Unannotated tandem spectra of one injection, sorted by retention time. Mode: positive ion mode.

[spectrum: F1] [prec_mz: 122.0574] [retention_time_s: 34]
Peak m/z|relative abundance
91.054|5
103.055|4
109.056|4
122.057|100
$$$$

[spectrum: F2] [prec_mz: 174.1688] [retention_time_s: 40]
Peak m/z|relative abundance
85.063|4
114.089|5
125.006|5
127.060|2
130.961|3
145.050|2
150.016|17
156.090|3
156.138|100
156.197|4
156.977|3
157.142|12
159.128|2
174.169|14
$$$$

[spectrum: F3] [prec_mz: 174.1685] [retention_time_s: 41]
Peak m/z|relative abundance
76.067|3
85.066|5
89.107|4
114.092|6
116.048|2
122.105|2
140.035|2
141.007|2
150.015|4
155.978|3
156.139|100
157.141|14
171.178|2
174.166|17
$$$$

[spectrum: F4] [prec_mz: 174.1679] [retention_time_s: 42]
Peak m/z|relative abundance
85.064|6
89.105|2
90.109|2
93.970|1
99.006|2
109.062|1
114.091|2
118.982|1
147.146|1
150.002|2
151.039|2
156.139|100
157.141|9
174.169|24
$$$$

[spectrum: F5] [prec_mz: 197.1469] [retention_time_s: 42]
Peak m/z|relative abundance
85.062|11
95.030|6
95.060|100
96.064|9
105.028|5
112.085|91
113.091|14
135.947|7
151.042|6
174.975|8
175.015|6
178.139|24
179.134|6
197.146|38
$$$$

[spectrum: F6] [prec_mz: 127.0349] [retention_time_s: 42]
Peak m/z|relative abundance
81.045|33
84.960|100
102.971|69
104.079|36
109.027|18
120.981|44
$$$$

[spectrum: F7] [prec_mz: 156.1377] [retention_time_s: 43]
Peak m/z|relative abundance
88.019|7
106.993|7
111.041|5
113.964|11
116.973|9
121.046|8
125.002|6
131.978|6
139.083|9
140.006|6
141.033|11
144.014|8
145.038|7
156.141|100
$$$$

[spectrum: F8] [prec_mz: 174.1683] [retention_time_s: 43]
Peak m/z|relative abundance
85.064|5
89.105|4
102.089|3
115.092|2
124.989|2
130.049|2
132.987|2
133.009|2
134.005|2
150.017|4
156.139|100
157.142|13
162.090|2
174.168|26
$$$$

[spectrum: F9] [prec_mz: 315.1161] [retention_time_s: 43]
Peak m/z|relative abundance
86.094|4
88.022|6
105.035|12
149.060|100
150.065|12
190.053|4
194.129|6
195.067|4
201.050|4
203.138|4
226.075|4
247.128|4
263.088|7
284.164|4
$$$$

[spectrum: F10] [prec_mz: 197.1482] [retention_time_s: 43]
Peak m/z|relative abundance
83.059|5
95.059|100
96.062|5
110.973|4
112.086|88
113.089|14
142.010|6
151.077|5
160.991|5
174.970|4
174.988|6
178.132|31
179.134|8
197.147|28
$$$$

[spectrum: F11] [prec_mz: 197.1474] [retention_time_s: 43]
Peak m/z|relative abundance
83.059|5
84.062|5
91.054|3
95.060|89
96.063|6
112.087|100
113.085|13
145.052|4
157.048|4
174.986|6
178.134|28
179.136|7
191.987|4
197.147|43
$$$$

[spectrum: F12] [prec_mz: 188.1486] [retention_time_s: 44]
Peak m/z|relative abundance
86.095|42
114.088|21
117.932|9
119.955|9
128.108|59
130.048|12
131.098|9
131.119|26
132.103|29
145.135|100
146.138|16
159.971|9
163.933|9
188.151|28
$$$$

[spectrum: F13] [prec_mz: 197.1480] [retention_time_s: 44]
Peak m/z|relative abundance
85.064|5
95.059|100
96.062|7
112.086|72
113.089|4
124.088|3
125.035|3
172.988|2
174.986|4
178.133|20
179.132|3
181.125|3
182.077|4
197.152|29
$$$$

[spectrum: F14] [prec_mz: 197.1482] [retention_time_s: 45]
Peak m/z|relative abundance
82.067|3
95.059|100
96.064|7
112.086|68
113.090|7
124.078|3
136.070|4
154.945|4
170.999|3
174.066|4
176.081|6
178.082|4
178.132|21
197.147|32
$$$$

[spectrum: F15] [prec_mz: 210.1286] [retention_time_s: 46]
Peak m/z|relative abundance
100.993|49
102.972|39
105.027|36
147.065|37
149.057|42
158.993|30
163.036|28
165.063|31
191.037|37
193.090|36
194.083|46
194.115|37
206.031|75
210.129|100
$$$$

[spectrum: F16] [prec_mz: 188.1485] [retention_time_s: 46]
Peak m/z|relative abundance
86.096|79
105.025|16
118.944|14
123.945|12
128.107|100
131.118|12
141.003|16
143.990|22
145.136|95
153.945|13
153.958|14
164.123|15
170.063|11
181.954|28
$$$$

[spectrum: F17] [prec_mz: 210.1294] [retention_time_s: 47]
Peak m/z|relative abundance
105.032|54
121.032|48
149.064|33
150.062|52
155.073|35
166.085|39
186.937|33
186.968|41
186.992|83
194.116|41
195.123|44
199.982|54
204.971|93
210.131|100
$$$$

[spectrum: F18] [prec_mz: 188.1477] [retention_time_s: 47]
Peak m/z|relative abundance
86.093|47
98.057|13
103.096|11
128.107|70
129.111|13
145.137|100
163.944|19
169.135|12
170.062|28
171.005|12
171.062|11
176.045|12
177.015|28
181.948|15
$$$$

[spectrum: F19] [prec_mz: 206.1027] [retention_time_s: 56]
Peak m/z|relative abundance
115.055|7
118.064|4
130.069|7
132.083|11
142.069|4
143.076|4
144.080|12
146.059|33
147.060|5
159.092|9
176.986|4
188.071|100
189.074|12
195.027|4
$$$$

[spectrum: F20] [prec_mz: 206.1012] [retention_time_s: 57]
Peak m/z|relative abundance
116.055|3
117.060|4
118.063|9
130.067|5
132.083|12
142.064|4
143.073|3
144.080|4
145.090|4
146.059|43
159.091|10
170.062|6
188.071|100
189.073|15
$$$$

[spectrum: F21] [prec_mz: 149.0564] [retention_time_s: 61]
Peak m/z|relative abundance
96.067|7
97.994|5
104.004|7
105.031|16
109.039|4
122.017|10
130.050|3
137.041|5
145.042|6
149.060|100
$$$$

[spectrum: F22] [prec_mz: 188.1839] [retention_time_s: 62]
Peak m/z|relative abundance
84.073|5
84.959|9
86.096|100
87.098|9
115.098|5
118.066|5
142.125|5
143.073|10
146.058|14
159.077|5
163.966|7
170.158|60
177.022|6
188.181|32
$$$$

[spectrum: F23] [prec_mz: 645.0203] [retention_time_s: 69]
Peak m/z|relative abundance
296.023|30
339.107|21
363.052|21
384.832|27
392.969|23
396.982|31
457.985|20
463.817|28
482.996|23
485.173|27
495.196|21
533.552|28
619.086|24
645.020|100
$$$$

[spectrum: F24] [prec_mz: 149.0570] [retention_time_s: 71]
Peak m/z|relative abundance
88.951|6
90.903|6
97.007|8
102.059|13
103.880|8
105.032|28
121.024|5
122.018|13
132.007|7
133.041|7
149.061|100
$$$$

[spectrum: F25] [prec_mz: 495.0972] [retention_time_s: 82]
Peak m/z|relative abundance
147.010|12
165.021|8
187.034|12
192.888|9
201.042|10
209.010|10
219.052|8
227.023|11
245.032|38
246.039|9
263.043|10
271.056|8
323.002|8
361.061|100
$$$$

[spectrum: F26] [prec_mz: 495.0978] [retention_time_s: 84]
Peak m/z|relative abundance
105.032|5
140.067|6
147.013|7
165.023|6
183.030|12
201.042|9
227.028|20
237.178|5
245.034|42
246.034|5
283.080|5
343.054|11
361.059|100
362.060|12
$$$$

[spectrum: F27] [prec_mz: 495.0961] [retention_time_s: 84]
Peak m/z|relative abundance
165.018|6
183.037|6
201.040|11
209.009|7
245.034|24
263.043|4
317.133|4
349.295|4
361.062|100
362.030|4
362.058|17
363.065|4
384.073|6
428.523|4
$$$$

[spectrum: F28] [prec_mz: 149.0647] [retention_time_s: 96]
Peak m/z|relative abundance
105.033|100
125.037|65
132.008|45
$$$$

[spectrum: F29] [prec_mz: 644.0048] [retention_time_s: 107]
Peak m/z|relative abundance
149.057|26
191.029|27
305.369|28
306.919|24
338.403|28
378.965|24
399.972|30
434.104|28
492.831|29
567.122|35
571.577|38
581.456|27
585.406|31
641.018|100
$$$$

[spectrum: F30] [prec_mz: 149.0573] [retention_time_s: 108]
Peak m/z|relative abundance
84.044|8
105.031|10
106.022|11
108.983|7
130.014|11
133.039|8
137.999|9
139.033|11
146.030|9
149.058|100
$$$$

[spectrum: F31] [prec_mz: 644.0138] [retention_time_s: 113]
Peak m/z|relative abundance
125.986|9
310.910|9
341.418|12
374.240|9
401.013|9
427.013|9
437.527|11
445.165|9
462.024|10
519.054|12
519.138|9
602.033|11
620.103|9
644.008|100
$$$$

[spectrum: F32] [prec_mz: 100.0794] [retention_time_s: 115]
Peak m/z|relative abundance
98.017|100
$$$$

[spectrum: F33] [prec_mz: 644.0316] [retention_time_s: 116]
Peak m/z|relative abundance
139.113|50
150.049|72
173.089|44
194.100|60
246.034|62
256.973|44
267.938|50
379.004|44
433.057|44
474.395|64
487.386|100
542.100|48
551.453|54
602.018|64
$$$$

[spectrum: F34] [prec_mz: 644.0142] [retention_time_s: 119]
Peak m/z|relative abundance
202.077|9
205.949|9
209.080|10
218.048|12
302.122|9
333.371|11
393.973|10
462.470|10
491.891|10
511.464|12
542.025|10
578.122|11
610.956|9
644.012|100
$$$$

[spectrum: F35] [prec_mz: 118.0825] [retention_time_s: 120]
Peak m/z|relative abundance
76.928|4
91.040|4
103.087|8
118.086|100
$$$$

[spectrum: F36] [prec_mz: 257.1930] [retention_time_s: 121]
Peak m/z|relative abundance
82.967|20
84.954|13
98.059|16
112.115|16
129.142|15
144.981|20
152.103|13
194.936|13
220.167|50
223.963|20
235.139|16
238.116|13
238.178|79
257.197|100
$$$$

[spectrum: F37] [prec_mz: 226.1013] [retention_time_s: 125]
Peak m/z|relative abundance
99.041|9
105.020|7
109.069|8
118.019|9
122.063|7
123.076|21
131.974|7
156.060|49
165.059|7
178.993|9
184.053|11
201.039|8
206.011|15
226.103|100
$$$$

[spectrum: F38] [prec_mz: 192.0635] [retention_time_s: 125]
Peak m/z|relative abundance
99.044|5
109.060|5
115.042|12
122.019|7
123.003|7
126.966|9
128.047|5
129.043|5
146.060|100
148.066|4
150.059|7
168.028|9
176.938|4
192.064|21
$$$$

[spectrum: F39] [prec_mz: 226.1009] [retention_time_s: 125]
Peak m/z|relative abundance
108.078|6
120.080|7
121.097|6
123.040|11
123.078|19
151.015|8
152.004|7
156.019|6
156.060|26
157.064|6
158.013|6
178.012|7
205.013|7
226.102|100
$$$$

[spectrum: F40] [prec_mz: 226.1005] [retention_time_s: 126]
Peak m/z|relative abundance
84.081|5
84.959|5
110.070|4
122.074|5
123.079|10
125.035|6
151.005|6
156.060|52
166.084|5
181.967|6
194.124|6
208.011|4
220.061|6
226.102|100
$$$$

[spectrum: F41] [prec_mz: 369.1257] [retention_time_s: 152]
Peak m/z|relative abundance
119.084|7
140.063|7
149.057|9
150.059|8
162.030|7
163.037|11
177.054|100
178.060|16
204.026|7
246.832|8
268.939|9
269.104|9
307.664|8
339.005|7
$$$$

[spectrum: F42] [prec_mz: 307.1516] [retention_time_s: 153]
Peak m/z|relative abundance
86.098|9
99.046|5
100.039|5
110.072|5
174.036|7
219.031|5
222.110|5
249.044|7
251.024|6
254.155|5
289.849|5
305.118|6
305.146|7
307.150|100
$$$$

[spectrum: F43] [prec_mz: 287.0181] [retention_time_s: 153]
Peak m/z|relative abundance
92.046|16
108.046|26
133.102|12
156.011|100
175.114|11
189.128|14
207.134|15
219.133|13
221.149|10
237.145|11
249.149|21
267.160|41
269.175|14
285.022|27
$$$$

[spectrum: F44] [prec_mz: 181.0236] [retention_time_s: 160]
Peak m/z|relative abundance
78.971|4
97.967|5
120.080|5
132.049|4
133.057|5
142.901|6
151.172|7
153.110|4
161.043|8
162.094|8
167.028|7
170.043|7
179.044|6
181.023|100
$$$$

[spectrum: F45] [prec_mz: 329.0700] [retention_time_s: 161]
Peak m/z|relative abundance
105.060|8
110.070|8
136.078|9
149.060|43
151.007|10
175.014|8
193.013|11
229.039|35
255.119|12
276.055|10
311.091|12
327.036|16
327.202|15
329.070|100
$$$$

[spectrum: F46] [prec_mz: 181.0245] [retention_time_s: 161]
Peak m/z|relative abundance
83.044|5
115.020|8
121.090|9
122.060|10
160.054|8
163.153|12
181.023|100
$$$$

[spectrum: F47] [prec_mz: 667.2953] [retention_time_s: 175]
Peak m/z|relative abundance
265.138|15
293.134|16
297.120|20
309.120|25
337.116|29
339.135|47
369.143|19
371.161|20
478.189|21
510.225|71
622.031|24
635.275|43
636.271|16
667.291|100
$$$$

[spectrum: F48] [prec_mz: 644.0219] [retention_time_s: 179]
Peak m/z|relative abundance
214.115|90
356.809|81
398.995|79
421.087|95
436.035|76
439.983|86
447.971|79
481.150|86
501.740|81
520.138|69
554.643|100
555.131|69
590.256|100
612.922|76
$$$$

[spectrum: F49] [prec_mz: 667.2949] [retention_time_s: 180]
Peak m/z|relative abundance
309.123|16
310.134|35
337.121|70
338.120|48
339.138|25
369.143|16
496.210|15
510.226|57
615.239|18
622.024|22
635.275|20
636.275|16
647.285|22
667.289|100
$$$$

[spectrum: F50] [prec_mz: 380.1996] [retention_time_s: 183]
Peak m/z|relative abundance
80.945|9
119.044|7
121.085|9
124.075|10
149.063|8
180.101|100
219.153|12
285.115|7
286.116|10
303.174|34
304.175|10
314.192|7
337.989|7
380.195|7
$$$$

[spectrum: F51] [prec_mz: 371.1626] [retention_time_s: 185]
Peak m/z|relative abundance
198.952|7
209.062|10
213.030|7
248.935|6
259.102|13
283.035|6
296.992|6
313.039|8
337.977|6
349.014|9
355.234|7
360.019|12
361.170|10
371.161|100
$$$$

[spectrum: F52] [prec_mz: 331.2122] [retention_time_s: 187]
Peak m/z|relative abundance
86.098|9
149.061|76
194.075|7
205.070|7
208.074|8
215.044|7
217.159|7
218.129|7
248.198|12
277.095|7
281.037|9
298.158|13
329.191|15
331.209|100
$$$$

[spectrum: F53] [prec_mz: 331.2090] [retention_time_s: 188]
Peak m/z|relative abundance
126.028|2
132.087|2
146.062|3
149.061|27
165.064|3
249.106|2
253.115|2
259.964|3
260.052|3
299.036|2
303.998|2
320.160|3
329.201|7
331.210|100
$$$$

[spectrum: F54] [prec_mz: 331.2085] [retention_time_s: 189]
Peak m/z|relative abundance
149.060|33
161.976|3
253.136|3
266.107|2
272.968|3
290.963|2
291.022|3
294.089|2
308.125|3
313.219|3
329.022|5
329.142|5
329.193|9
331.209|100
$$$$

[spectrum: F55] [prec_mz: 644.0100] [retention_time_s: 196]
Peak m/z|relative abundance
88.038|8
120.085|11
198.211|11
291.156|9
293.086|10
371.955|10
411.269|10
434.139|9
435.082|9
450.080|9
525.204|10
617.949|9
641.351|9
644.011|100
$$$$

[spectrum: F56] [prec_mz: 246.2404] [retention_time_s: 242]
Peak m/z|relative abundance
92.986|9
124.081|6
139.014|6
161.065|6
178.104|7
190.074|12
202.136|6
203.991|9
222.153|7
233.081|8
246.244|100
$$$$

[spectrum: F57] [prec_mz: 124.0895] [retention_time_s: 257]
Peak m/z|relative abundance
83.059|5
124.087|100
$$$$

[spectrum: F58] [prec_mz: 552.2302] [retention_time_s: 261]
Peak m/z|relative abundance
331.053|5
395.225|23
413.237|39
414.239|17
431.249|26
432.257|9
493.193|28
494.191|12
511.207|14
512.212|10
513.198|8
529.218|100
530.220|34
531.206|7
$$$$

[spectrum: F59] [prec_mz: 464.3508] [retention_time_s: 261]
Peak m/z|relative abundance
95.060|12
112.084|6
121.102|6
125.095|9
147.117|6
168.112|21
183.987|7
252.183|7
274.202|8
313.258|9
393.310|7
398.155|6
446.312|7
464.348|100
$$$$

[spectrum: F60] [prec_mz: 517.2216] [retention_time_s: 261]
Peak m/z|relative abundance
142.938|100
160.951|9
161.133|5
176.081|5
179.076|5
201.165|5
203.120|5
207.183|5
397.698|7
435.255|6
435.281|6
447.227|5
481.385|5
491.269|5
$$$$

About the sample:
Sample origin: Homo sapiens
Acquired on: impact
Preparation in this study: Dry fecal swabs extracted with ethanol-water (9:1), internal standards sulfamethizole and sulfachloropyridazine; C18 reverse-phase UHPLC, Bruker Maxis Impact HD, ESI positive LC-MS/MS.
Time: day 24
Material: feces
Method: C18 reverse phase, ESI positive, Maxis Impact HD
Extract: ethanol-water (9:1)
Clinical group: healthy
Dataset: Malawi Legume Study
